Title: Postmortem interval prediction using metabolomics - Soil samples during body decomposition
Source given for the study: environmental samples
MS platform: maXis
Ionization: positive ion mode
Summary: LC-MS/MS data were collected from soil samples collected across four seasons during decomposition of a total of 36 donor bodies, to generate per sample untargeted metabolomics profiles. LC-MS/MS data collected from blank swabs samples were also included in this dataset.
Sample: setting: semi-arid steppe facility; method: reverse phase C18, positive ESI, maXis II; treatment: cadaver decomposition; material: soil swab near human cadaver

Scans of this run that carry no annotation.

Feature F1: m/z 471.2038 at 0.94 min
157.083	6
163.075	2
174.026	2
261.105	5
263.094	2
284.939	2
321.070	1
337.059	11
337.104	100
337.215	2
338.107	13
339.102	3
339.121	3
339.204	1
341.240	1
353.119	2
425.276	1
471.198	1

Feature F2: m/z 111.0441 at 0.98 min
111.047	100
111.084	27

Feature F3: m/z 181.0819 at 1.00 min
112.036	15
136.104	13
158.977	18
159.969	20
162.041	11
163.159	8
181.082	100

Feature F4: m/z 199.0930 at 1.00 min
106.035	15
137.063	18
139.047	15
141.071	6
176.957	23
176.980	16
183.048	6
183.086	5
185.075	25
199.093	100

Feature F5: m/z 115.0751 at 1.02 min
97.063	31
98.067	10
115.077	100

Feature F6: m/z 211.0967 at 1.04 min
105.031	63
111.037	23
129.088	7
149.017	39
149.038	55
149.061	100
150.067	37
171.026	30
175.016	15
179.011	26
193.195	17
195.071	22

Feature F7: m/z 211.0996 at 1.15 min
105.001	14
105.036	52
106.036	11
107.041	5
117.074	13
135.064	10
149.025	36
149.060	100
150.068	15
174.089	12
178.057	10
184.919	17
195.057	6
195.068	8
211.097	56

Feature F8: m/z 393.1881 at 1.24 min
106.038	6
113.136	9
149.018	5
175.029	5
183.098	10
199.071	4
227.051	5
233.077	100
234.079	8
235.088	6
253.064	14
261.114	19
262.122	5
323.149	5
341.166	6
358.159	5
391.162	4
391.290	4

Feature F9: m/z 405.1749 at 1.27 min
110.029	7
178.079	8
199.026	8
199.064	22
200.071	8
217.077	28
227.061	14
235.055	15
235.083	12
245.068	100
246.068	10
263.080	77
264.088	10
271.072	9
286.095	9
305.071	9
341.136	11
359.179	52

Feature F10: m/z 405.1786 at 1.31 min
177.028	6
181.050	11
183.100	6
199.067	13
200.063	8
217.075	32
227.065	7
235.083	13
236.107	6
245.070	100
246.057	8
263.083	87
287.115	13
299.117	6
325.029	6
359.145	13
359.178	25
405.181	20

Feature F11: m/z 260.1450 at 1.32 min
125.095	32
141.071	17
143.095	53
162.078	44
171.084	100
180.088	100
181.012	23
181.032	28
181.061	20
182.080	31
187.067	25
199.068	34
217.052	63
217.066	67
218.067	27
241.051	20
241.092	21
243.022	19

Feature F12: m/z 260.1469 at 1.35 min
107.083	10
143.109	35
162.080	41
163.049	9
171.085	45
180.092	86
194.203	8
199.064	58
205.096	13
211.994	9
215.048	12
217.077	100
218.093	8
222.090	12
229.780	12
235.086	22
243.014	11
258.102	10

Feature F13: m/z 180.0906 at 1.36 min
107.086	65
143.103	100
144.112	83
162.116	95
171.092	91

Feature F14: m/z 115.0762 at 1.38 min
97.071	100

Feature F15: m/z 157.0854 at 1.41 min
75.046	12
97.071	10
125.000	10
139.075	18
139.084	17
157.088	100

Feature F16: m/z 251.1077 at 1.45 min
133.910	5
136.042	22
137.059	100
138.094	20
139.047	10
159.062	15
183.097	10
215.083	17
227.119	10
233.088	14
251.108	12

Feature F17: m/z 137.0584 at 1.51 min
100.917	3
137.060	100

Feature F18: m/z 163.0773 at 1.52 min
91.055	14
105.010	15
105.034	31
146.085	14
163.076	100

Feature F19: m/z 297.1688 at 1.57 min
95.054	12
105.032	9
137.059	3
163.084	7
181.059	21
181.085	67
182.103	8
183.055	11
183.097	100
184.106	23
197.018	8
203.107	9
216.034	5
219.176	8
231.106	8
245.045	6
251.231	7
279.242	16

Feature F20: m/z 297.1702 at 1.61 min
95.076	15
165.091	8
181.079	44
182.044	12
182.085	26
183.098	100
233.749	4
245.147	12
249.080	4
257.063	5
257.252	10
277.069	7
277.213	6
279.223	7
281.185	3

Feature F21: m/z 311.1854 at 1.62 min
151.065	24
160.990	5
181.072	32
182.087	11
183.037	9
183.099	100
184.098	13
195.089	11
235.221	3
249.145	11
264.008	3
286.069	11
292.000	13
292.909	5
293.156	12
309.191	12

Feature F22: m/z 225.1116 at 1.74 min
105.032	5
163.080	6
177.074	8
193.084	5
204.035	9
209.236	2
225.113	100

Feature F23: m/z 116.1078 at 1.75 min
114.932	14
115.081	20
116.107	100
116.219	4

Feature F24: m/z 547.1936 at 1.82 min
233.083	10
239.050	3
246.878	3
264.041	3
283.159	5
317.045	3
330.141	4
336.098	4
337.015	3
337.107	100
338.105	24
339.091	6
341.013	5
357.085	4
365.144	3
392.143	3
508.268	4
514.137	3

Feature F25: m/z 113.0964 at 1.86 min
85.066	12
113.098	100

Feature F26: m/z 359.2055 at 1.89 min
105.034	35
157.082	14
163.073	85
164.074	18
181.031	12
183.098	100
184.106	19
189.096	11
199.021	16
199.051	11
199.094	99
200.100	12
223.084	13
225.098	13
240.099	11
263.040	12
331.206	12
355.986	17

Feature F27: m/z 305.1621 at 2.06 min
115.072	6
129.075	3
137.056	7
157.080	6
171.094	12
181.045	5
183.110	4
207.068	2
219.049	4
223.057	4
223.144	4
227.036	4
245.122	8
261.092	5
267.186	2
269.120	5
305.158	100

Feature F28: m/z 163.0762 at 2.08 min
105.030	34
128.047	12
163.078	100

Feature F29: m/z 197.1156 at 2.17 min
95.039	2
106.039	4
125.062	10
135.070	3
151.041	5
152.046	4
152.992	3
163.079	1
165.060	3
167.073	4
179.069	15
179.107	8
181.085	13
181.132	3
184.108	3
197.115	100

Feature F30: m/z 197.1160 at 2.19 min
95.050	4
105.036	7
107.088	2
111.084	3
121.090	4
123.067	3
125.040	3
125.059	2
126.055	3
137.063	3
137.087	2
139.073	4
151.040	6
179.065	9
179.106	4
181.082	10
181.110	3
197.115	100

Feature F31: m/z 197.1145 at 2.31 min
95.050	7
109.066	7
125.023	7
139.041	5
140.049	14
143.098	9
144.000	8
151.043	12
155.067	7
160.083	8
169.111	6
174.996	7
179.067	8
179.106	14
181.083	6
197.113	100

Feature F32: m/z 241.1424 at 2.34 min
101.055	14
105.042	9
111.081	9
119.088	8
123.084	9
143.075	8
143.106	8
152.077	12
164.076	16
181.012	7
181.122	7
183.132	7
195.031	9
196.094	14
203.102	8
207.111	8
225.006	13
241.145	100

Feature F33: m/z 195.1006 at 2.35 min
104.998	7
107.052	10
112.083	6
116.041	3
116.983	6
121.018	8
127.020	6
133.084	7
135.077	7
145.039	9
155.961	6
167.061	6
177.105	7
195.098	100

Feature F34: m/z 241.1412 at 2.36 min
101.063	7
137.041	6
164.046	7
164.078	7
164.118	7
165.087	6
167.061	7
167.097	10
179.105	5
188.983	7
189.077	10
207.131	7
223.120	7
224.112	7
225.088	4
225.116	5
235.037	8
241.141	100

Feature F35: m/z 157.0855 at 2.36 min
85.028	10
95.091	20
96.082	14
111.075	20
111.121	12
114.064	11
121.103	14
125.005	12
139.095	11
139.114	13
157.083	100

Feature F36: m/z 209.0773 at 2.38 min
99.072	1
105.009	2
105.035	2
121.103	2
124.128	1
149.064	10
160.032	1
163.040	3
169.047	3
173.118	1
191.103	1
193.032	2
203.050	2
209.079	100

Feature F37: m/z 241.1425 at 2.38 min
99.050	12
101.061	10
105.035	10
128.072	12
141.095	14
143.068	12
151.077	12
155.058	12
177.133	10
181.105	10
186.128	10
199.062	10
201.065	10
223.142	11
225.021	14
225.152	10
233.074	11
241.141	100

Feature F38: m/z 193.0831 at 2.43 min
116.108	11
135.047	5
155.105	7
162.178	2
171.034	1
177.113	2
187.019	4
193.083	100

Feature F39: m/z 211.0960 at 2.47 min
105.014	16
105.036	52
106.015	11
125.991	12
140.050	12
149.062	100
150.072	18
175.102	7
177.052	13
181.083	11
181.132	10
183.037	8
192.136	7
193.057	15
193.125	13
195.071	13
195.104	9
205.029	8

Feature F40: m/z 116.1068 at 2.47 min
88.912	2
116.108	100

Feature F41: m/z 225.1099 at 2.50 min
126.945	9
127.107	7
133.108	5
135.080	7
141.074	10
142.086	4
143.080	5
150.098	5
165.092	5
165.121	5
169.101	4
185.120	5
189.087	7
192.810	5
197.158	7
207.138	21
219.016	4
225.112	100

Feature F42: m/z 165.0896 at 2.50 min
95.087	3
105.035	2
107.049	4
137.099	5
143.990	4
163.040	4
165.088	100

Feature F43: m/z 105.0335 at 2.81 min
104.944	15
105.005	15
105.032	100
105.073	15

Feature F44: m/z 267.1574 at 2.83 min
144.057	3
159.080	5
161.099	3
170.069	5
187.077	11
189.077	3
189.094	3
203.047	3
204.068	8
219.090	3
221.122	4
231.095	4
231.143	6
237.114	3
249.111	100
250.117	11
265.130	4
267.155	41

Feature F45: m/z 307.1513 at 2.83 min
97.024	55
99.023	54
125.078	53
125.102	52
169.127	46
223.132	54
235.962	51
235.998	47
243.139	71
252.115	73
253.030	51
271.038	51
289.140	87
291.174	50
304.071	69
305.085	58
305.126	100
305.251	55

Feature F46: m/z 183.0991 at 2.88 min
83.049	6
112.879	1
159.963	3
165.092	13
167.093	8
183.097	100

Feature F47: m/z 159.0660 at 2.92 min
95.083	14
97.067	8
117.057	7
127.012	10
132.106	12
141.057	8
141.089	16
159.065	100

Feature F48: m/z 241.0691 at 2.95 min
97.063	50
99.048	64
113.057	52
125.097	83
137.059	86
153.018	48
163.109	100
164.067	63
183.128	51
199.009	65
200.196	56
205.078	63
207.124	72
209.026	56
217.042	59
223.088	75
229.082	73
235.056	50

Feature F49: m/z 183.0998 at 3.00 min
93.069	3
95.053	3
97.959	3
106.025	3
109.097	3
113.149	3
123.039	3
123.083	6
125.093	4
141.955	3
159.961	6
164.117	3
165.087	5
165.108	3
165.131	6
167.105	4
171.175	4
183.099	100

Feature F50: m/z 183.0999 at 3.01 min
85.020	2
95.084	2
97.971	2
107.088	2
111.082	2
120.088	2
121.075	2
137.117	3
141.126	3
146.955	2
159.970	2
165.066	3
165.095	7
165.125	2
167.069	2
176.977	2
177.971	2
183.099	100

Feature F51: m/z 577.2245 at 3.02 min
211.074	5
261.112	20
263.114	11
265.095	8
265.143	26
267.160	22
307.153	30
337.106	91
338.105	8
349.173	7
365.048	7
365.081	8
365.134	55
366.142	10
367.136	6
575.162	5
575.213	7
577.220	100

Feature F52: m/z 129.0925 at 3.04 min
83.084	38
101.084	7
110.104	11
111.062	8
111.085	32
112.084	16
129.093	100

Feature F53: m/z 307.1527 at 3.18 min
125.096	7
141.091	7
161.127	6
163.110	8
166.106	9
167.108	8
179.003	6
183.095	7
188.067	8
189.081	7
191.074	7
202.096	6
226.067	7
271.081	6
287.147	9
289.101	11
305.139	12
307.156	100

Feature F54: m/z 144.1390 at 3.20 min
83.047	2
85.051	2
97.065	2
97.092	2
100.994	2
105.036	1
107.087	6
120.013	2
122.015	2
125.066	2
125.098	16
126.105	2
144.139	100

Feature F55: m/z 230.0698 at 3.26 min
105.034	100
106.038	28
145.021	5
149.061	36
150.065	34
160.986	23
163.024	12
179.004	13
197.014	39
204.031	6
207.054	8
211.099	13
211.134	8
212.099	48
213.099	8
215.020	57
225.065	15
230.072	56

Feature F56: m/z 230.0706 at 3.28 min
105.033	100
106.037	30
145.017	15
149.061	52
150.065	31
160.990	34
163.020	17
178.996	18
196.993	15
197.017	25
207.052	21
212.035	9
212.084	31
212.103	20
215.001	20
215.023	68
225.067	18
230.069	65

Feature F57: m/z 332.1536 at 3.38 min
136.116	8
149.059	100
150.056	19
156.098	7
160.991	7
161.054	18
167.077	10
176.019	7
253.036	8
265.016	7
265.085	7
267.049	9
285.177	8
287.122	13
295.197	9
307.080	7
308.157	7
315.137	14

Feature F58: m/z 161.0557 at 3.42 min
95.082	5
97.973	5
99.078	5
105.033	19
114.948	4
139.019	2
142.099	5
143.062	4
143.107	8
161.056	100

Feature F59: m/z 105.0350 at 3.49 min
105.006	7
105.034	100
105.073	13

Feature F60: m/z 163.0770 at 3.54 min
105.035	43
122.017	9
159.977	6
163.074	100

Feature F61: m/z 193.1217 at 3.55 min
109.091	7
135.079	8
135.136	3
136.019	3
137.098	7
159.114	6
177.086	4
177.121	11
190.998	8
191.109	5
193.118	100

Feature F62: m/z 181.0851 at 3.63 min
91.055	36
93.068	35
121.033	40
123.043	38
139.115	48
141.064	42
154.052	45
159.946	59
163.025	30
163.082	100
164.071	34
173.045	33
175.979	33
177.975	53

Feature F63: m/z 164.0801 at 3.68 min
105.035	100
147.047	24
164.082	65

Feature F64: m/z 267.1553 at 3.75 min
94.979	7
105.037	7
113.099	8
127.060	6
129.090	8
135.068	7
145.127	9
157.060	7
193.121	6
206.961	6
231.132	5
233.081	6
237.047	7
241.044	6
250.149	8
260.042	5
265.137	11
267.155	100

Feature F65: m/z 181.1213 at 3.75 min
93.040	31
105.026	15
119.078	17
123.041	34
138.065	22
140.033	25
141.052	16
165.091	25
175.034	22
177.977	22
181.119	100

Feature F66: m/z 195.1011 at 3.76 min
99.042	10
107.087	11
129.062	11
133.102	2
149.077	10
160.125	3
163.045	14
163.890	3
167.104	8
177.138	6
192.012	8
195.099	100

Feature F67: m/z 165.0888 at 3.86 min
98.970	8
104.994	13
105.036	9
111.082	17
113.154	5
118.860	3
121.104	7
123.068	10
125.990	12
148.989	10
159.137	3
165.086	100

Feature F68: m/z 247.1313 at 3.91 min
109.104	8
156.115	12
173.114	15
196.987	8
215.010	8
217.094	15
229.111	9
229.146	9
230.148	14
230.184	8
231.187	4
235.055	11
243.091	5
247.128	100

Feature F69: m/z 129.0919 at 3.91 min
111.080	17
129.093	100

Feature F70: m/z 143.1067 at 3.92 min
97.104	39
105.030	12
112.121	4
115.969	14
125.054	13
125.093	87
127.132	4
143.109	100

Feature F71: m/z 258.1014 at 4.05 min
105.032	15
127.107	13
160.987	25
163.052	31
163.077	84
164.080	100
165.077	11
173.048	11
179.003	16
197.014	34
197.071	12
209.072	13
215.027	39
237.046	14
240.098	24
241.156	16
242.110	15
258.100	61

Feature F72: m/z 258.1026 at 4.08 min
105.035	57
106.036	23
113.062	12
118.095	25
136.062	14
160.992	45
163.076	79
164.021	12
164.079	86
178.986	17
179.004	22
197.013	35
214.993	20
215.021	100
216.028	12
219.013	12
239.134	20
240.132	45

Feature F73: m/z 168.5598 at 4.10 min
105.034	100
109.098	13
111.033	9
112.996	17
116.084	10
123.118	8
126.062	10
137.028	12

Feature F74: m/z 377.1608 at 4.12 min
105.037	38
159.103	21
160.988	25
173.056	23
191.063	24
197.006	48
197.080	20
197.994	18
237.047	20
258.102	100
259.077	21
259.108	49
277.073	20
295.076	90
303.132	22
313.094	38
375.175	30
375.208	36
